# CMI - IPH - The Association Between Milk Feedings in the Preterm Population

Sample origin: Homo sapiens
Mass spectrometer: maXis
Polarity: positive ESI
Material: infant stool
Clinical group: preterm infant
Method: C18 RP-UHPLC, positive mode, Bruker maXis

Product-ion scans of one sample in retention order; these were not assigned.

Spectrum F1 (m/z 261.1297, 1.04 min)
# dominant
261.1309
# intermediate
131.0011 149.0125
# minor
167.0231 112.9892 109.0667 160.9889

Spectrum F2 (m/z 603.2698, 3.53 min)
# dominant
415.1645 263.0807
# intermediate
245.0697 416.1679 227.0591
# minor
264.0841 246.0730 433.1751 417.1673 281.0912

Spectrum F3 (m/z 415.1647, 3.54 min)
# dominant
245.0698 263.0800 227.0586
# intermediate
209.0489 246.0746 264.0857 281.0908
# minor
173.0601 228.0620 189.0442 415.1613 209.0808 233.0770 153.0232 413.2544 167.0687 171.0333 223.0538

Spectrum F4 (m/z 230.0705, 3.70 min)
# dominant
105.0336 149.0598
# intermediate
215.0228 197.0121 179.0013 160.9915
# minor
77.0393 106.0368 150.0626 95.0492 184.0041 100.9915 165.9954 147.9829 163.0272 202.0112

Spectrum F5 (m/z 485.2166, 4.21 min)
# dominant
485.2151
# intermediate
107.0503
# minor
260.0988 279.1216 149.0564 179.0027 357.1409 197.0732 105.0318 267.0919

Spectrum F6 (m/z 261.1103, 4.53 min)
# dominant
261.1094
# intermediate
105.0341 215.0216 197.0121
# minor
179.0014 131.0017 149.0131 160.9915 193.0181 216.0257 167.0220 95.0482 161.9950 189.0462 135.1168 163.0751

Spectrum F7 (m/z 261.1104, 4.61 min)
# dominant
261.1105
# intermediate
215.0224 197.0129 179.0013 160.9903
# minor
105.0331 198.0182 161.9944 216.0260 180.0059 131.0011 149.0128 106.0383 139.0716 191.0586 184.0045 173.0467 219.0145 167.0207 165.9948 209.0694 164.9815 99.0442 112.9902 214.2164 233.0356

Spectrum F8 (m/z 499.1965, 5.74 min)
# dominant
499.1955
# intermediate
497.1806 233.0790 289.1043
# minor
277.0702 129.0522 497.2702 375.1459 123.0434 437.2547 137.0571 377.1594 377.2287 139.0073 175.0280 163.0728 181.0818 253.1076 131.0029 223.0948 251.1270 381.1046 177.0899 257.0688 165.0914 290.1119 113.0596 283.1094

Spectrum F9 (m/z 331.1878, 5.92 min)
# dominant
149.0602
# intermediate
105.0344 150.0640
# minor
179.0045 197.0113

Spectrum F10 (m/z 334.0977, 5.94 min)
# dominant
149.0601 105.0340
# intermediate
215.0234 197.0130 179.0022 160.9914
# minor
150.0637 106.0372

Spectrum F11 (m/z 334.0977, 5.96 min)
# dominant
149.0602 105.0340
# intermediate
215.0238 197.0130 179.0022 160.9916
# minor
150.0634 106.0376

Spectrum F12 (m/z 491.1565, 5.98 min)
# dominant
334.0975 149.0602 105.0340
# intermediate
475.1094 371.0824 215.0237 476.1121 197.0130 389.0931 285.0659 335.1006 150.0635 179.0019
# minor
267.0552 160.9918 249.0444 345.0662 106.0375 372.0868 477.1141 273.0773

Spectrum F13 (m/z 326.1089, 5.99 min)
# dominant
105.0338 149.0601
# intermediate
199.0465
# minor
106.0387 181.0361 150.0649 225.0606 207.0511 163.0255 77.0402 160.9898

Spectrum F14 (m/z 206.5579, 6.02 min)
# dominant
105.0344 197.0132 179.0019
# intermediate
160.9917 202.0166 147.9842 165.9925 184.0052
# minor
77.0398 161.9960 106.0361 198.0164 180.0061 93.0021

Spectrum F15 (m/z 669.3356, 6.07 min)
# dominant
373.2286
# intermediate
391.2389 355.2177 374.2318 669.3363
# minor
353.0809 392.2416 337.2062 338.1100 337.1082 356.2216 371.2129

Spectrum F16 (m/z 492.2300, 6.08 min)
# dominant
149.0603 334.0976 105.0341
# intermediate
475.1093 371.0826 215.0233 197.0132 389.0932 476.1131 285.0651 160.9916 179.0029 267.0561
# minor
150.0631 335.1010 345.0686 106.0372 249.0448 372.0848

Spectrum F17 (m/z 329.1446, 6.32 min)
# dominant
149.0601 163.0760 119.0495
# intermediate
105.0345
# minor
164.0827 91.0557 150.0628 157.0172 120.0543 125.0975 109.1004

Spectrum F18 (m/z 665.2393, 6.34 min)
# dominant
351.1217 337.1068
# intermediate
352.1257 338.1075
# minor
123.0406 351.1778 607.3181 349.2355 209.0759 353.1965 663.4233 349.1692 269.1439 137.0572 663.2884 325.1606 293.1351 175.0248 274.0743 609.3281 221.1142

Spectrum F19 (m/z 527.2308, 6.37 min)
# dominant
527.2283
# intermediate
317.1344 405.1893 525.3088
# minor
233.0789 261.1113 123.0425 406.1977 405.2648 149.0629 221.1203 97.0665 337.1069 262.1164 181.0835 175.0284 163.0752 525.2067 139.0061 105.0341 139.0747 195.0996 329.2014 465.2893 253.1042 289.1036 171.0349 209.0819

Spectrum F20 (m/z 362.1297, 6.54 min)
# dominant
105.0341 163.0759
# minor
197.0130 215.0234 179.0029 106.0378 160.9917 164.0795

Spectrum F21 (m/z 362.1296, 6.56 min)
# dominant
105.0341 163.0759
# minor
197.0130 215.0237 106.0372 160.9907 179.0036 164.0794

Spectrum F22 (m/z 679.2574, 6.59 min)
# dominant
337.1069 365.1387
# intermediate
338.1101 366.1413
# minor
163.0765 339.1114

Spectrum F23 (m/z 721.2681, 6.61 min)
# dominant
365.1384
# intermediate
379.1175 163.0766 366.1426
# minor
380.1211 164.0793

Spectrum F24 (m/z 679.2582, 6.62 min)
# dominant
337.1069 365.1385
# intermediate
338.1102 366.1406
# minor
367.1434

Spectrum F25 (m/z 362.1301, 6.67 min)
# dominant
105.0343 163.0763
# intermediate
197.0133 215.0239
# minor
179.0023 160.9921 164.0797 106.0375

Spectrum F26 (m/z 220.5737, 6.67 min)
# dominant
105.0341 215.0236 197.0129 179.0020 160.9919
# intermediate
202.0139 147.9848 184.0036 165.9941 77.0391
# minor
95.0484 216.0245 106.0401 117.0030 149.9850 149.0235 153.9926 180.0026 135.9805

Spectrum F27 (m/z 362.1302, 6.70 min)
# dominant
105.0342 163.0763
# intermediate
215.0239
# minor
197.0132 179.0027 106.0377 160.9917 164.0794

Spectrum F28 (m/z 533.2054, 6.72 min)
# dominant
163.0761 105.0342 503.1414 399.1146
# intermediate
362.1294 504.1454 301.1113 521.1528 381.1043 215.0244 400.1181 164.0800 197.0137
# minor
179.0027 106.0376 522.1559 160.9924 319.0511 363.1330 382.1072 505.1475 149.0603 295.0872 313.0986 209.0654 195.0890 249.0975

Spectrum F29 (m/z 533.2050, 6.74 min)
# dominant
163.0763 503.1415 105.0342 399.1144
# intermediate
362.1295 504.1449 521.1522 301.1112 381.1038 400.1185 164.0791 215.0238 319.0513 197.0132
# minor
522.1555 179.0025 160.9919 106.0378 363.1331 505.1474 382.1071 149.0603 261.0784 295.0868 301.0406 249.0974 195.0889

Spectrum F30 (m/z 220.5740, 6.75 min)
# dominant
105.0343 215.0245
# intermediate
160.9913 179.0030 197.0131 106.0368
# minor
77.0396 184.0051 95.0486 165.9917 149.0249 163.0781 198.0213 180.0059

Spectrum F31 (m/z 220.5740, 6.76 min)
# dominant
105.0344 197.0128 215.0249
# intermediate
179.0027 160.9915 77.0390 184.0035 147.9831
# minor
202.0157 106.0371 165.9953 117.0023 95.0484 163.0759 126.9848 71.9516

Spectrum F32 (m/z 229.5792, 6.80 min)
# dominant
215.0236 105.0343 197.0135 179.0028 160.9914
# intermediate
147.9843 77.0398 184.0054
# minor
165.9951 202.0163 123.0816 95.0511 180.0071 112.9920 216.0287 116.9997 92.9989

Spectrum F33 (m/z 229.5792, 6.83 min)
# dominant
105.0343 215.0242 197.0129
# intermediate
179.0033 160.9922 184.0042 147.9834 77.0394 95.0493 180.0049
# minor
165.9935 202.0176 123.0793 106.0388 163.0745 216.0258 95.0853

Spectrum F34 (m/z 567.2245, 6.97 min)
# dominant
567.2249
# intermediate
347.1128 445.1876
# minor
446.1877 348.1171 233.0795 564.4089 387.1444 564.3647 375.1452 337.1105 241.2166 365.1359 113.0588 234.0848

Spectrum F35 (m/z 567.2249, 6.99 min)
# dominant
567.2244
# intermediate
347.1128 445.1879
# minor
348.1169 446.1904 233.0798 564.4055 163.0753 563.8605 564.3654 349.1151 565.2980

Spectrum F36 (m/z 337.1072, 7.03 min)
# dominant
337.1060
# intermediate
335.1916 105.0327 171.0328 163.0753 137.1371

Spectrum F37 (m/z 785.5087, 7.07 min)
# dominant
785.5087
# minor
782.5353 133.0873 781.5372 783.5414 233.1883 89.0604 177.1123 137.0569

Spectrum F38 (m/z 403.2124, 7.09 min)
# dominant
403.2120
# intermediate
105.0344 163.0761
# minor
401.2404 106.0381 400.3112 233.0735 251.0836 207.0558 164.0794 277.1017 372.2195 401.3100 145.0191 321.1221 189.0467 233.1914

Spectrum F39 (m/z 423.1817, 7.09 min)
# dominant
423.1806
# intermediate
301.1436
# minor
302.1446 420.2840 163.0767 371.2120 105.0340 133.0884 164.0804 303.1485 353.2054

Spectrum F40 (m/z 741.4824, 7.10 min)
# dominant
741.4826
# minor
738.5123 133.0862 739.5166 89.0599 177.1121 737.5143 423.1824 403.2116

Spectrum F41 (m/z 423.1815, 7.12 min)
# dominant
423.1807
# intermediate
301.1430
# minor
302.1460 105.0344 371.2133 353.2008 89.0613 163.0767 123.0422 420.2790 335.1917 421.2308 179.1037 303.1498

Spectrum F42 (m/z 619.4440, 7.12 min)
# dominant
619.4447
# intermediate
540.0113
# minor
477.9937 558.0222 393.9740 475.9976 455.9920 617.4263 413.9800 415.9740 331.9575 351.9633 541.0141 353.9603 457.9851 289.9464 319.2246 478.9962 333.9543 269.9394 290.9298 287.9522 311.9502 320.2305 395.9692 274.9342

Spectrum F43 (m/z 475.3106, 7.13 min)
# dominant
473.3493 475.3101
# intermediate
472.3002 472.8023
# minor
89.0604 133.0857

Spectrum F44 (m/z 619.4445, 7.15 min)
# dominant
619.4447
# minor
540.0097 477.9949 558.0193 475.9981 393.9739 455.9922 415.9757 413.9800 617.4322 331.9561 351.9630 541.0129

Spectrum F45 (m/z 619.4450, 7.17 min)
# dominant
619.4452
# minor
540.0109 477.9933 558.0214 455.9910 393.9738 475.9995 415.9756 413.9793 331.9554 351.9616 541.0140

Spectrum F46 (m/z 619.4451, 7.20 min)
# dominant
619.4448
# minor
540.0107 477.9922 558.0212 455.9928 393.9739 475.9988 331.9582 415.9756 413.9811

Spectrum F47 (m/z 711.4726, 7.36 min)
# dominant
711.4719
# intermediate
708.5018
# minor
709.5046 707.5002 355.2845

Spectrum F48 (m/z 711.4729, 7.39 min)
# dominant
711.4718
# intermediate
708.5012
# minor
709.5050 707.5013 355.2855 366.1442

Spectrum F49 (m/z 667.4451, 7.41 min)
# dominant
667.4450
# intermediate
664.4745
# minor
665.4755 355.2842 663.4737 133.0864 365.1402

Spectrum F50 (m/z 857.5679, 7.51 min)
# dominant
857.5680
# minor
854.5969 853.5963 277.2184 855.6007 233.1911

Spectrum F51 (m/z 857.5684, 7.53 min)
# dominant
857.5688
# minor
854.6002 853.5991 277.2183 233.1902 278.2223
